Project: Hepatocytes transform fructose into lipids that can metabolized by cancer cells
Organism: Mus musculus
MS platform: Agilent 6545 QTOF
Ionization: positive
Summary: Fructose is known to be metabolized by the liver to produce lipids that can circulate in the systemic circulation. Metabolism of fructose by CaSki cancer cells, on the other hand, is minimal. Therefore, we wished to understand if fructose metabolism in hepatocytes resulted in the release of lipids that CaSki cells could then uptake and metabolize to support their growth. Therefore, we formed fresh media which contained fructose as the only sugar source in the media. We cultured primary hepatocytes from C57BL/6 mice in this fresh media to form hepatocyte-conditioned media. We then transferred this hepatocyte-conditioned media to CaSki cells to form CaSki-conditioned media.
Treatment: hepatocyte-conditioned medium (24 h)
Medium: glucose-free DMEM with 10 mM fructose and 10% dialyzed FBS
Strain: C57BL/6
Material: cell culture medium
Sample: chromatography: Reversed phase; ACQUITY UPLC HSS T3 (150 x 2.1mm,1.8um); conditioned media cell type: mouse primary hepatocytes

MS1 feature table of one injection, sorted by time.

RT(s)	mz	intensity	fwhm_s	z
1132	743.4	4.8e2	6	-
1132	944.7	3.4e2	5	-
1132	440.4	3.5e2	6	-
1134	892.5	3.1e2	2	-
1137	338.3	4.5e2	46	-
1137	716.4	2.8e2	3	-
1139	216.9	3.9e2	3	-
1143	748.5	2.8e2	14	-
1143	615.5	3.4e2	4	-
1146	744.5	2.8e2	3	-
1146	716.4	3.4e2	17	-
1147	715.6	3.1e2	5	-
1147	767.6	2.6e2	3	-
1148	779.8	4.5e2	2	-
1148	674.6	4.0e2	5	-
1150	766.6	5.2e2	13	-
1150	848.5	4.4e2	183	-
1150	159.0	3.9e2	20	-
1150	304.3	3.6e2	4	-
1150	573.4	2.9e2	5	-
1151	638.6	3.1e2	3	-
1151	748.5	2.8e2	3	-
1155	779.8	5.2e2	6	-
1155	936.6	3.0e2	6	-
1156	159.0	4.0e2	10	-
1156	484.4	3.8e2	30	-
1156	722.5	3.1e2	11	-
1157	528.4	4.8e2	89	-
1157	674.6	4.9e2	5	-
1158	564.4	4.2e2	4	-
1159	892.5	3.6e2	27	-
1163	716.4	3.6e2	9	-
1164	704.5	5.0e2	12	-
1164	714.6	4.2e2	3	-
1170	569.4	4.0e2	4	-
1170	936.6	2.8e2	7	-
1172	603.5	5.6e2	8	-
1172	766.6	4.2e2	11	-
1173	216.9	3.9e2	7	-
1174	159.0	3.7e2	9	-
